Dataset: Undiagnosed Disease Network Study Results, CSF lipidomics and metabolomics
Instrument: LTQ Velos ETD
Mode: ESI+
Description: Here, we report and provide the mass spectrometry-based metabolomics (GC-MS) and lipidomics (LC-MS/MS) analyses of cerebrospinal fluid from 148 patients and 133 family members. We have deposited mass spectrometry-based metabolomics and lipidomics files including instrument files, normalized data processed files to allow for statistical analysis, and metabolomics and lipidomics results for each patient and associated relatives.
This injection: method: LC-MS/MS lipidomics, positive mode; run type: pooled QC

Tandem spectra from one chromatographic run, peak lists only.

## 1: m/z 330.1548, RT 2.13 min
145.124, 5
186.113, 12
206.992, 4
268.253, 3
270.070, 7
272.339, 3
295.096, 3
312.266, 12
313.171, 12
330.159, 100

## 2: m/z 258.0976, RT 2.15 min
115.055, 16
156.142, 16
168.063, 13
198.096, 18
199.076, 23
201.175, 15
213.198, 12
217.029, 21
240.112, 100
241.117, 87

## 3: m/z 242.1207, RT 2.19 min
106.065, 2
242.121, 100

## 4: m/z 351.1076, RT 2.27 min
163.117, 44
164.123, 41
171.120, 44
191.090, 35
192.096, 100
193.102, 60
210.129, 65
211.135, 35
303.312, 19
304.315, 21

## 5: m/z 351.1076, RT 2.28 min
163.180, 13
171.124, 14
192.042, 13
210.080, 100
211.043, 50
293.114, 13
304.341, 26
331.250, 45
332.275, 58
333.270, 33

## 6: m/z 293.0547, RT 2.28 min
197.015, 40
215.030, 100
242.957, 15
260.994, 98
274.993, 60

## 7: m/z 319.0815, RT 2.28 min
110.065, 100
111.068, 11
133.085, 11
162.111, 10
163.116, 39
192.095, 11
256.099, 8
271.169, 13
272.174, 38
273.180, 13

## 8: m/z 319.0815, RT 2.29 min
163.168, 33
221.244, 44
271.295, 19
272.207, 62
273.182, 24
275.272, 14
299.177, 59
300.151, 100
301.111, 72
302.251, 36

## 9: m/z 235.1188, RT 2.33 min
103.133, 10
151.135, 11
171.163, 17
173.097, 13
175.158, 13
177.142, 12
192.225, 25
207.137, 41
217.043, 100
218.064, 12

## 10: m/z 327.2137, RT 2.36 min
89.076, 25
114.092, 8
133.056, 76
177.107, 41
214.143, 100
221.105, 25
239.094, 16
283.109, 13
309.112, 19
318.176, 15

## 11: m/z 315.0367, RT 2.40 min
136.067, 5
219.072, 6
255.228, 2
283.003, 100
287.194, 6
296.100, 5
297.099, 16

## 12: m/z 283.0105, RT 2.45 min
89.049, 78
133.051, 100
177.086, 100
195.185, 17
208.263, 7
219.048, 5
221.122, 9
223.068, 8
239.217, 15
265.136, 14

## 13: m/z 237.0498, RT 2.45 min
118.917, 18
137.178, 2
141.105, 2
159.199, 2
162.154, 3
163.058, 5
201.157, 2
205.087, 100
219.230, 10

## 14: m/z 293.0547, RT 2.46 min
129.008, 4
197.013, 41
215.036, 100
242.968, 14
260.991, 93
275.021, 57

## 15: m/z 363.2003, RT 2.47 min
104.992, 7
107.877, 3
145.979, 3
163.111, 5
193.094, 10
199.103, 19
215.077, 100
247.724, 3
271.079, 3
303.943, 3

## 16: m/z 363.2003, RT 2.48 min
193.111, 100
199.129, 6
215.058, 73
215.996, 5
281.078, 32
285.154, 6
301.322, 5
319.325, 4
345.316, 33
363.204, 29

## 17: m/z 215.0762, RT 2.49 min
71.069, 7
83.107, 19
97.062, 13
101.083, 20
119.071, 100
165.018, 15
171.179, 8
172.160, 4
183.108, 3
197.097, 5

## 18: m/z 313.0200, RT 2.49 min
226.995, 9
231.009, 100
237.166, 10
238.162, 15
253.114, 14
268.919, 14
280.017, 6
281.113, 9
295.196, 15
296.161, 5

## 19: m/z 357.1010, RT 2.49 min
104.992, 3
193.009, 3
193.095, 100
215.077, 9
237.050, 5
275.204, 3
301.022, 19

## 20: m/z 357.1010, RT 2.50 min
186.954, 3
193.066, 100
275.208, 3
297.035, 20
300.951, 11
348.664, 4

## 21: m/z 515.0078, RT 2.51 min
104.992, 33
186.996, 100
268.999, 48

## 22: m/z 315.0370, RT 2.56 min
138.086, 2
156.021, 2
170.118, 4
219.054, 3
237.042, 2
255.183, 3
282.973, 100
283.913, 4
287.023, 3
297.205, 12

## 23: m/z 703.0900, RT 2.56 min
292.960, 4
350.982, 100
383.008, 21

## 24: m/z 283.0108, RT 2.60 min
133.053, 90
177.105, 100
195.195, 18
207.173, 34
208.223, 10
215.110, 14
219.141, 14
223.003, 7
239.088, 18
265.265, 37

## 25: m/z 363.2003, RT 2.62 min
127.866, 3
128.954, 3
145.101, 3
163.112, 7
193.095, 10
199.103, 14
215.077, 100
267.169, 4
285.184, 5
345.207, 5

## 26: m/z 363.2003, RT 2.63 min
163.126, 3
185.053, 3
193.042, 100
215.085, 79
281.060, 31
285.193, 4
297.060, 9
309.376, 5
327.255, 10
345.283, 15

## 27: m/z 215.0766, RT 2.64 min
71.100, 7
77.007, 3
97.003, 16
119.042, 100
151.152, 3
154.123, 9
165.057, 8
172.166, 5
183.216, 7
197.059, 10

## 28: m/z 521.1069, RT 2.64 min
104.992, 38
133.086, 28
134.089, 9
177.112, 9
186.996, 100
193.094, 7
215.076, 32
268.999, 37
274.909, 10
357.146, 22

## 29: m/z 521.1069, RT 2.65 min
268.878, 5
350.937, 100
356.980, 3
439.020, 10
460.000, 3
461.026, 39
503.303, 23
504.286, 25

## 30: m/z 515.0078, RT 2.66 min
104.992, 32
186.995, 100
268.999, 47

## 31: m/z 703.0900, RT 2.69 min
128.954, 5
292.960, 10
350.982, 100
383.008, 24

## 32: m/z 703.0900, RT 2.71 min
350.949, 64
382.941, 100
538.924, 13
620.890, 19

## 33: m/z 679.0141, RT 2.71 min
104.992, 11
186.995, 47
268.999, 100
661.502, 2

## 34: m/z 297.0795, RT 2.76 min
215.077, 100
221.162, 21
222.166, 5

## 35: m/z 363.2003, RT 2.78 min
163.147, 24
193.062, 100
215.071, 70
267.186, 24
281.134, 28
285.185, 24
297.220, 17
309.158, 18
327.189, 55
345.277, 78

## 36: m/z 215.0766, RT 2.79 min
71.026, 10
83.092, 18
101.035, 41
119.141, 100
150.146, 16
154.082, 55
164.947, 22
171.209, 80
187.099, 7
198.201, 11

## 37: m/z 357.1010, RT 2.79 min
128.953, 12
164.923, 3
186.911, 6
193.095, 100
215.077, 22
234.919, 5
274.910, 7
275.087, 4
275.198, 7
301.021, 11

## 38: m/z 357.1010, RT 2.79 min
187.059, 4
193.042, 100
215.068, 4
275.103, 12
296.269, 2
297.026, 16
301.105, 7
321.261, 3
325.214, 2
339.287, 5

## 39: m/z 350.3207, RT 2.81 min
133.084, 7
162.111, 10
163.117, 51
164.123, 28
191.090, 44
192.096, 100
193.102, 36
210.129, 79
303.310, 16
304.316, 24

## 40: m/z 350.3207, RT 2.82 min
162.127, 4
163.132, 10
192.098, 7
209.184, 8
210.131, 100
211.105, 6
303.335, 13
304.304, 15
331.319, 28
332.320, 34

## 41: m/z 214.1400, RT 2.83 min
150.093, 7
154.135, 43
155.108, 6
158.111, 17
168.203, 5
171.199, 100
185.080, 6
186.179, 12
196.194, 24
197.187, 28

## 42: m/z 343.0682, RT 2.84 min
137.980, 8
197.144, 6
198.041, 51
211.101, 9
255.120, 8
261.000, 10
283.190, 11
311.014, 100
325.161, 27
326.235, 6

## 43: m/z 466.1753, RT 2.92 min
337.024, 21
393.086, 100
449.148, 10

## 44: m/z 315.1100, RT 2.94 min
121.065, 8
187.112, 10
208.170, 7
226.180, 17
241.098, 25
255.113, 64
255.159, 21
283.108, 100
297.186, 13
315.106, 11

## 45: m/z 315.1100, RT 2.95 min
187.133, 10
226.206, 17
244.282, 15
255.095, 44
268.224, 10
269.278, 15
279.232, 10
283.130, 100
297.265, 76
298.337, 10

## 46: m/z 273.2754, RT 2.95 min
114.066, 4
133.083, 100
133.108, 11
273.275, 78

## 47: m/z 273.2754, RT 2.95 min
87.071, 4
114.020, 2
133.071, 100
203.149, 3
227.242, 50
255.226, 91
255.918, 3

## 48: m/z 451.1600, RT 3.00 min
165.031, 17
231.078, 8
331.131, 100
339.040, 14
369.183, 8
377.092, 43
387.194, 54
395.102, 99
433.154, 53
451.164, 41

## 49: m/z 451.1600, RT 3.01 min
331.127, 4
383.073, 2
387.193, 40
394.274, 4
395.074, 100
433.113, 36

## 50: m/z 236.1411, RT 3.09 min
104.075, 12
132.063, 100
171.098, 2
200.165, 36
218.112, 3

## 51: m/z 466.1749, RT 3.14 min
337.023, 23
393.086, 100
449.149, 9

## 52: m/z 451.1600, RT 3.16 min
165.031, 15
231.078, 8
331.131, 100
339.040, 14
369.182, 8
377.091, 43
387.193, 55
395.102, 92
433.154, 53
451.165, 42

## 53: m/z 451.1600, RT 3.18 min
331.155, 5
387.180, 62
387.858, 2
394.353, 6
395.123, 100
395.778, 2
433.176, 52

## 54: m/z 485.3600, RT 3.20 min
102.077, 11
128.144, 3
184.128, 100
302.165, 71
385.266, 26
405.266, 4
424.290, 7
429.094, 2
467.311, 6

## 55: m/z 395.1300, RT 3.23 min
185.086, 34
201.049, 19
239.123, 16
243.096, 56
275.113, 29
301.071, 33
319.091, 100
331.131, 24
363.100, 28
377.102, 75

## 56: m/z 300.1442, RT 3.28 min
86.113, 14
159.149, 28
160.074, 26
169.204, 34
264.236, 14
268.265, 40
269.281, 28
272.153, 19
282.237, 100
283.156, 81

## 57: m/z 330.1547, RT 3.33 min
186.043, 22
268.213, 10
270.233, 42
272.307, 19
287.342, 11
294.265, 16
298.241, 22
311.244, 26
312.208, 100
313.256, 48

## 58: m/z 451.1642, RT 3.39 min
331.099, 4
377.031, 3
387.156, 50
395.041, 100
395.713, 3
433.131, 44

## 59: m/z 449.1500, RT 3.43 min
260.992, 10
337.024, 33
393.086, 100
449.147, 25

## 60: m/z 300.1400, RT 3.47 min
160.104, 35
237.058, 25
240.229, 15
258.162, 13
264.094, 18
268.219, 28
269.217, 17
272.218, 24
282.172, 100
283.133, 63

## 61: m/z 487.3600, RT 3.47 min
102.091, 33
103.094, 7
184.170, 48
185.173, 34
302.196, 8
303.199, 14
346.241, 4
385.270, 4
386.273, 16
487.364, 100

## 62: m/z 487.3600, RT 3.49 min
184.152, 100
185.156, 80
186.140, 9
302.187, 13
303.180, 16
304.211, 4
385.258, 7
386.276, 21
387.230, 6
431.126, 6

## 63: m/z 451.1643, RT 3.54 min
331.073, 4
387.119, 52
395.036, 100
395.759, 3
433.094, 44

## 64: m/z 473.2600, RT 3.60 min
409.231, 83
410.234, 20
413.178, 71
415.137, 15
417.081, 19
425.330, 59
441.206, 16
455.321, 54
456.215, 18
467.395, 100

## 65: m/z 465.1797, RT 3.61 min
331.102, 4
377.080, 3
387.156, 61
387.858, 2
409.080, 60
433.131, 100
433.814, 2

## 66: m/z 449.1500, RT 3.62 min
147.117, 2
260.992, 15
269.131, 2
337.023, 34
353.186, 2
391.109, 3
392.111, 17
393.085, 100

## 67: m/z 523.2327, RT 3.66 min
211.219, 5
463.192, 21
464.561, 7
465.165, 100
465.777, 5
504.785, 9
505.445, 8
506.136, 6
508.075, 4
514.179, 6

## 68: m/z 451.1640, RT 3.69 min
331.102, 4
387.191, 53
395.057, 100
395.663, 2
433.132, 46

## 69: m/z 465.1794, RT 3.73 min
331.159, 4
377.109, 2
387.182, 63
409.124, 33
433.134, 100
433.780, 3

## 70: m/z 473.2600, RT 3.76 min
409.240, 64
413.086, 68
414.226, 17
415.225, 17
417.174, 17
425.434, 71
427.355, 19
454.460, 19
455.375, 49
467.359, 100

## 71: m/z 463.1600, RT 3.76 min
275.008, 15
351.039, 17
407.102, 100

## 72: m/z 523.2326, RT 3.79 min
227.053, 49
237.831, 62
240.881, 46
365.926, 52
371.320, 53
387.195, 73
407.287, 54
422.776, 56
433.149, 100
465.180, 90

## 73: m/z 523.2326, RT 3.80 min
357.237, 2
403.251, 2
425.116, 5
449.258, 2
463.208, 6
465.094, 100
465.977, 3
505.614, 3
506.309, 3
523.234, 20

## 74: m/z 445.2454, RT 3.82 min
271.259, 6
357.240, 3
385.028, 6
399.432, 3
409.149, 5
413.160, 2
427.224, 79
428.281, 100
429.030, 9
436.776, 4

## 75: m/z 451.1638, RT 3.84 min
331.129, 4
387.191, 51
395.093, 100
433.130, 45

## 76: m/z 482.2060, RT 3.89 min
386.210, 9
404.130, 19
409.039, 11
425.133, 10
426.066, 11
433.235, 5
440.214, 8
450.139, 12
464.370, 18
465.157, 100

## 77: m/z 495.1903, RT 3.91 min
369.174, 15
439.138, 100
440.077, 4

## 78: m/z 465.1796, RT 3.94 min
331.105, 4
377.044, 3
387.163, 66
408.260, 2
409.070, 41
433.119, 100
433.756, 2

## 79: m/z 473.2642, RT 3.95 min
409.185, 15
410.110, 4
413.230, 27
414.185, 8
415.299, 5
425.478, 43
455.147, 20
461.856, 9
467.448, 100
473.269, 56

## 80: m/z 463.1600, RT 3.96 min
275.008, 16
351.040, 19
407.102, 100

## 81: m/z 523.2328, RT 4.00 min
117.047, 42
187.932, 38
207.160, 43
387.191, 67
404.070, 40
417.759, 41
424.280, 37
433.154, 74
463.176, 42
465.180, 100

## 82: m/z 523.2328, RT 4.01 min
211.083, 2
463.294, 14
465.191, 100
466.052, 3
487.266, 3
505.511, 2
506.165, 2
511.843, 2
514.929, 2

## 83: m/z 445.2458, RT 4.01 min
193.189, 3
347.212, 4
383.081, 3
385.222, 5
401.096, 3
409.325, 7
417.421, 3
427.244, 66
428.236, 100
429.148, 22

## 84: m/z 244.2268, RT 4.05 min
87.058, 20
100.126, 100
104.129, 6
208.063, 3
226.242, 66
227.195, 19
244.225, 53

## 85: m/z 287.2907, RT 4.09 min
104.060, 10
128.050, 12
147.092, 100
148.081, 2
241.239, 2
259.224, 2
269.155, 14

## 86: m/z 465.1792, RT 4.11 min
331.148, 5
377.069, 2
387.195, 63
409.131, 38
433.147, 100

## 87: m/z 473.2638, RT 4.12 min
409.394, 6
410.208, 3
415.304, 7
419.674, 7
425.412, 62
427.358, 4
455.137, 14
456.348, 4
461.900, 14
467.392, 100

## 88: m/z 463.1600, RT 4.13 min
275.008, 14
351.040, 22
407.102, 100
463.166, 36

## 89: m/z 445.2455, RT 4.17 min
315.241, 3
355.118, 2
385.207, 4
409.244, 2
427.284, 56
428.311, 100
429.117, 5
429.778, 3
445.252, 8

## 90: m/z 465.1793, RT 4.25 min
331.125, 4
377.097, 3
387.164, 64
409.075, 49
433.133, 100
433.895, 3

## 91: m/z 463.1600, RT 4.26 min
275.008, 13
351.040, 21
407.102, 100
463.165, 27

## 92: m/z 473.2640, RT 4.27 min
409.246, 13
413.162, 8
417.299, 7
425.377, 51
441.253, 7
455.282, 13
456.257, 7
461.718, 5
464.837, 6
467.346, 100

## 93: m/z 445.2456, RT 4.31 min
329.139, 9
333.144, 13
399.338, 12
401.404, 33
408.950, 25
426.433, 23
427.379, 55
428.425, 100
429.145, 63
437.284, 12

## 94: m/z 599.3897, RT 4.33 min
159.042, 6
184.151, 19
216.087, 80
298.195, 100
302.162, 36
385.241, 76
416.222, 46
467.314, 85
499.368, 14
538.320, 6

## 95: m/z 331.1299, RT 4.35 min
101.120, 4
174.985, 65
181.008, 6
227.017, 8
231.051, 39
271.210, 2
275.030, 100
301.131, 2
313.212, 6

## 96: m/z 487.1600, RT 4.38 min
431.266, 12
439.938, 100
455.228, 17

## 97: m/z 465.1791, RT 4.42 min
331.123, 4
377.080, 3
387.172, 66
408.279, 3
409.118, 26
433.137, 100
433.767, 3

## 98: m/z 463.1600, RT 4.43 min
275.008, 10
351.039, 22
407.102, 100
463.164, 22

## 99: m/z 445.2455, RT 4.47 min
177.217, 17
241.190, 23
376.878, 20
381.979, 19
387.159, 18
402.153, 32
410.440, 27
427.306, 24
429.051, 100
436.057, 33

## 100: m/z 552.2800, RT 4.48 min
409.198, 7
465.227, 100
493.210, 4
494.333, 5
499.387, 4
533.225, 4
534.219, 9
535.386, 6
543.755, 8
546.485, 12
